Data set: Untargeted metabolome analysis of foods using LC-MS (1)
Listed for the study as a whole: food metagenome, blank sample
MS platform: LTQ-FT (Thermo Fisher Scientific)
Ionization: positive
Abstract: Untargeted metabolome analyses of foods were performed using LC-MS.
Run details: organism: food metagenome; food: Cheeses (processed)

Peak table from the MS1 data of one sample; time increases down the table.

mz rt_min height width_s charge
1109.362 53.20 1.3e6 18 2
1064.830 53.20 1.1e6 19 1
1418.105 53.20 6.7e5 16 3
1063.828 53.20 6.4e5 21 -
1109.112 53.20 4.7e5 18 -
1478.482 53.20 2.5e5 19 3
1153.126 53.30 3.9e5 15 -
1017.305 53.30 3.9e5 16 -
1152.875 53.30 3.6e5 15 2
1153.628 53.30 2.6e5 17 -
1356.071 53.30 2.6e5 13 3
818.000 53.30 2.2e5 25 2
980.429 53.33 7.1e5 17 1
971.281 53.33 2.7e5 15 -
971.031 53.33 2.5e5 16 2
1017.806 53.38 9.7e5 15 1
1017.555 53.38 6.4e5 16 2
699.651 53.41 7.6e5 18 1
699.902 53.41 6.9e5 18 -
937.876 53.41 4.6e5 16 3
1018.307 53.41 4.1e5 15 -
932.257 53.48 1.2e6 15 1
932.008 53.48 1.1e6 15 1
1242.008 53.48 9.8e5 18 3
932.759 53.48 6.0e5 15 -
931.757 53.48 5.3e5 17 -
700.153 53.51 3.9e5 18 -
1092.643 53.51 3.0e5 18 2
1384.756 53.54 2.3e5 7 3
728.762 53.57 2.4e5 17 3
1281.708 53.66 1.1e6 29 1
1280.705 53.66 5.3e5 29 -
613.824 53.66 2.9e5 13 -
688.373 53.69 4.4e5 17 2
961.030 53.69 3.5e5 27 2
1068.333 53.69 3.5e5 17 -
846.406 53.69 2.3e5 15 1
1277.005 53.73 6.7e5 16 -
766.220 53.73 3.7e5 18 -
1067.583 53.73 3.3e5 21 2
956.974 53.76 8.3e5 22 1
1044.813 53.76 7.2e5 25 1
1044.562 53.76 6.9e5 22 2
765.618 53.76 5.6e5 16 1
765.819 53.76 5.2e5 16 -
1281.677 53.76 4.6e5 16 -
961.280 53.76 4.4e5 29 -
1045.313 53.76 4.4e5 22 1
1282.012 53.76 3.3e5 24 -
1044.311 53.76 3.0e5 16 -
614.736 53.76 3.0e5 72 -
964.820 53.76 2.9e5 72 -
956.939 53.76 2.8e5 23 -
962.241 53.76 2.8e5 59 -
765.418 53.76 2.6e5 16 -
1422.769 53.76 2.4e5 15 3
677.017 53.76 2.3e5 59 -
516.972 53.76 2.3e5 72 -
1274.941 53.79 7.1e5 22 3
1067.833 53.79 4.6e5 24 1
1282.376 53.79 4.2e5 29 -
843.093 53.79 3.6e5 72 -
690.515 53.79 3.6e5 14 -
613.795 53.79 3.5e5 12 -
562.949 53.79 3.0e5 72 -
517.716 53.79 2.9e5 72 -
612.644 53.79 2.8e5 72 -
519.209 53.79 2.8e5 57 -
766.420 53.79 2.7e5 10 -
562.070 53.79 2.6e5 68 -
789.155 53.79 2.5e5 18 -
1124.107 53.79 2.4e5 53 -
1120.608 53.79 2.4e5 59 -
560.320 53.79 2.3e5 72 -
747.087 53.79 2.3e5 57 -
766.019 53.82 4.7e5 16 -
1392.063 53.82 4.2e5 20 3
750.200 53.82 2.9e5 55 -
690.499 53.85 2.9e5 18 -
613.784 53.89 2.9e5 20 -
1281.040 53.96 9.6e5 31 3
765.819 53.96 2.5e5 8 -
1282.043 53.99 6.1e5 31 -
1343.739 54.06 9.3e5 30 -
1348.749 54.06 6.3e5 30 -
1347.412 54.06 4.2e5 32 3
1011.308 54.10 3.2e5 26 -
1007.501 54.13 3.8e5 20 -
805.641 54.16 6.2e5 14 1
1006.748 54.19 6.3e5 22 2
806.042 54.19 5.5e5 14 -
805.842 54.19 5.2e5 16 -
1011.559 54.19 2.9e5 24 -
806.242 54.19 2.7e5 18 -
1006.959 54.19 2.3e5 24 -
1341.637 54.23 4.2e5 20 3
788.437 54.26 7.5e5 18 -
788.236 54.26 6.1e5 14 1
788.637 54.26 5.1e5 18 -
613.801 54.26 2.4e5 26 -
690.524 54.26 2.3e5 22 -
789.037 54.26 2.2e5 18 -
788.838 54.29 3.7e5 18 -
788.036 54.29 2.7e5 12 -
1342.568 54.29 2.4e5 22 -
1348.413 54.33 8.8e5 32 1
1314.730 54.33 5.5e5 20 -
1349.083 54.36 3.2e5 26 -
1312.630 54.36 3.1e5 16 3
1011.059 54.36 2.6e5 30 1
1320.071 54.36 2.4e5 17 -
989.552 54.39 3.2e5 20 -
690.502 54.39 2.4e5 16 -
613.782 54.39 2.3e5 18 -
1318.400 54.43 3.0e5 17 3
952.535 54.46 1.4e6 17 1
952.285 54.46 1.2e6 15 2
952.034 54.46 5.0e5 17 -
953.037 54.46 4.9e5 19 -
1269.044 54.49 7.9e5 19 3
996.046 54.52 3.0e5 17 -
995.794 54.52 2.7e5 17 2
895.458 54.61 3.3e5 13 1
970.541 54.64 7.3e5 13 3
784.387 54.64 3.2e5 13 2
1002.060 54.74 7.1e5 17 -
1002.310 54.78 1.5e6 17 2
1003.062 54.78 8.4e5 19 -
1335.747 54.78 3.6e5 19 3
1046.073 54.84 3.8e5 17 1
1045.823 54.84 2.9e5 16 2
981.307 54.90 3.3e5 19 -
980.555 54.93 4.5e5 21 2
980.805 54.97 6.1e5 19 1
980.304 54.97 2.3e5 19 -
866.473 55.00 3.6e5 18 2
761.404 55.06 3.0e5 14 2
894.984 55.10 2.8e5 16 2
643.345 55.27 3.3e5 17 2
972.511 55.31 2.3e5 18 3
600.311 55.57 9.1e5 15 2
1199.619 55.57 8.1e5 17 1
1079.497 55.60 3.3e5 19 1
859.405 55.73 2.7e5 17 2
1158.112 55.77 3.2e5 17 -
1157.611 55.80 6.2e5 17 1
1157.361 55.80 3.5e5 17 2
943.502 55.84 2.6e5 19 3
863.936 55.99 4.7e5 15 2
1455.114 56.20 2.9e5 20 3
1092.084 56.24 1.2e6 20 1
1091.835 56.24 9.3e5 20 2
1092.586 56.24 7.0e5 20 1
1091.587 56.24 3.8e5 20 -
823.464 57.05 5.8e5 16 2
1079.615 57.18 5.2e5 14 1
540.311 57.18 3.6e5 16 2
1035.309 57.57 1.4e6 19 1
1378.749 57.57 6.1e5 16 3
1034.310 57.61 6.3e5 19 -
1378.712 57.61 2.4e5 19 -
1050.555 58.00 3.2e5 18 1
749.387 58.34 2.4e5 18 1
613.784 59.52 2.4e5 34 2
613.784 60.68 6.4e5 18 2
1226.564 60.68 3.5e5 16 1
1043.541 60.75 3.0e5 20 2
1141.595 62.41 8.0e5 16 1
1146.552 62.41 4.5e5 21 1
404.206 72.13 2.3e5 23 1
254.089 73.04 4.8e5 11 1
505.164 73.14 9.5e5 20 1
478.292 80.72 3.9e5 22 1
454.292 85.58 2.3e5 26 1
480.308 86.19 2.3e5 26 1
480.308 88.24 1.4e6 29 1
898.613 92.53 3.0e5 36 1
854.586 92.88 3.9e5 36 1
810.559 93.18 4.5e5 37 1
766.533 93.52 5.2e5 37 1
722.506 93.85 4.6e5 39 1
678.480 94.18 3.5e5 36 1
634.454 94.51 2.9e5 36 1
590.428 94.83 2.8e5 30 -
283.263 95.14 3.5e5 7 1
301.274 95.34 4.4e5 25 1
740.522 95.37 1.1e6 202 1
283.263 95.37 8.5e5 18 1
714.509 95.37 3.4e5 157 1
324.290 95.37 2.3e5 23 1
675.544 95.42 1.4e6 39 1
283.263 95.70 2.7e5 10 -
227.200 96.43 2.3e5 12 -
227.201 96.54 2.4e5 24 1
403.233 96.85 2.6e5 22 1
654.568 99.95 3.0e5 95 1
628.552 99.99 3.5e5 97 -
676.548 100.46 6.0e5 82 -
730.540 100.95 2.2e5 106 1
1054.827 101.00 8.2e5 14 1
1028.811 101.00 6.8e5 14 1
255.232 102.24 2.9e5 15 1
523.473 102.42 3.5e5 132 1
654.568 102.42 3.5e5 168 1
549.489 102.54 2.5e5 113 -
680.583 104.93 3.2e5 25 1
282.279 104.95 6.6e5 10 1
594.564 104.95 4.5e5 8 1
593.277 104.95 3.3e5 6 -
